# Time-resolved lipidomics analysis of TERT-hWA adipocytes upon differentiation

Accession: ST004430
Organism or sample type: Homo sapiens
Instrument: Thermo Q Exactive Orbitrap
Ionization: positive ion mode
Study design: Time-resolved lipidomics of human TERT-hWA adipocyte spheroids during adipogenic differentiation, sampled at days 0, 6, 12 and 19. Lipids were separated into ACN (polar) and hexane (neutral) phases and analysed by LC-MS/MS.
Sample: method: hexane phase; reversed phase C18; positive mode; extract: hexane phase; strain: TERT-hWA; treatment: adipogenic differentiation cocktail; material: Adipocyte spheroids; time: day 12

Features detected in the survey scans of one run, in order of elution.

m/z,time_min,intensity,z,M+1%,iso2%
432.281,7.64,3.1e4,-,-,-
274.165,7.64,2.9e4,-,-,-
456.405,7.64,2.6e4,-,-,-
929.685,7.68,3.2e5,1,67,18
307.191,7.68,2.1e5,-,-,-
368.883,7.68,1.1e5,-,-,-
893.686,7.68,6.8e4,-,-,-
442.390,7.68,4.0e4,-,-,-
291.872,7.68,3.3e4,-,-,-
426.314,7.73,1.4e5,-,-,-
562.484,7.73,7.9e4,1,41,-
672.778,7.73,4.3e4,-,-,-
605.440,7.73,4.1e4,-,-,-
702.537,7.73,3.4e4,-,-,-
307.857,7.73,3.1e4,-,-,-
552.790,7.73,2.6e4,-,-,-
258.170,7.77,3.5e4,-,-,-
284.222,7.77,2.7e4,-,-,-
463.319,7.82,1.1e5,1,36,-
943.701,7.82,3.9e4,-,-,-
873.623,7.82,3.6e4,-,-,-
541.451,7.82,3.0e4,-,-,-
283.973,7.82,2.8e4,-,-,-
448.437,7.86,6.5e4,-,-,-
429.844,7.86,3.3e4,-,-,-
317.306,7.86,3.1e4,-,-,-
371.885,7.86,2.7e4,-,-,-
432.301,7.90,2.7e5,1,32,-
376.060,7.90,7.4e4,-,-,-
886.769,7.90,3.0e4,-,-,-
820.780,7.90,2.7e4,-,-,-
513.301,7.95,1.6e5,1,32,-
461.307,7.95,1.2e5,-,-,-
450.322,7.95,2.9e4,-,-,-
256.851,7.95,2.8e4,-,-,-
365.346,7.95,2.8e4,-,-,-
392.796,7.95,2.6e4,-,-,-
302.233,7.95,2.3e4,-,-,-
648.195,7.99,6.5e4,1,56,-
480.159,7.99,2.4e4,-,-,-
850.253,8.04,3.4e5,1,78,68
592.552,8.04,4.9e4,-,-,-
482.288,8.04,3.3e4,-,-,-
253.216,8.04,2.8e4,-,-,-
497.832,8.04,2.6e4,-,-,-
528.772,8.04,2.3e4,-,-,-
694.461,8.08,3.9e5,1,45,-
544.458,8.08,3.4e5,1,37,-
722.492,8.08,2.8e5,1,49,-
537.356,8.08,1.5e5,1,29,-
677.434,8.08,1.3e5,-,-,-
521.382,8.13,4.1e5,1,30,-
374.063,8.13,2.1e5,-,-,-
476.383,8.13,7.7e4,-,-,-
405.335,8.13,2.9e4,-,-,-
698.793,8.13,2.4e4,-,-,-
686.183,8.17,2.9e5,1,64,43
490.393,8.17,2.5e5,1,29,-
467.318,8.17,2.2e5,1,27,-
393.340,8.17,1.2e5,-,-,-
436.871,8.17,7.7e4,-,-,-
462.148,8.17,5.7e4,-,-,-
445.336,8.17,5.5e4,-,-,-
483.292,8.17,3.9e4,-,-,-
492.886,8.17,2.7e4,-,-,-
419.349,8.17,2.3e4,-,-,-
283.191,8.17,2.3e4,-,-,-
654.248,8.21,9.4e4,1,61,-
513.337,8.21,5.2e4,-,-,-
475.379,8.26,2.2e5,-,-,-
497.361,8.26,2.1e5,1,36,-
513.302,8.35,1.4e5,-,-,-
558.359,8.35,9.6e4,-,-,-
585.358,8.35,7.3e4,1,43,-
535.283,8.35,6.4e4,-,-,-
742.763,8.35,2.9e4,-,-,-
260.194,8.35,2.8e4,-,-,-
547.380,8.39,2.2e5,1,40,-
569.364,8.39,2.2e5,1,32,-
592.437,8.39,1.5e5,1,42,-
325.221,8.39,1.4e5,-,-,-
319.225,8.39,2.8e4,-,-,-
257.100,8.39,2.4e4,-,-,-
569.386,8.44,1.7e5,1,37,-
564.431,8.44,1.2e5,-,-,-
724.508,8.44,1.0e5,1,42,-
592.462,8.44,6.8e4,-,-,-
679.450,8.44,5.5e4,-,-,-
696.476,8.44,4.3e4,-,-,-
701.432,8.44,3.6e4,-,-,-
400.903,8.44,2.9e4,-,-,-
406.785,8.44,2.2e4,-,-,-
287.155,8.48,2.8e4,-,-,-
337.235,8.48,2.7e4,-,-,-
468.891,8.48,2.6e4,-,-,-
430.841,8.48,2.3e4,-,-,-
548.526,8.52,6.7e4,-,-,-
506.369,8.52,3.4e4,-,-,-
528.772,8.52,2.6e4,-,-,-
699.798,8.52,2.5e4,-,-,-
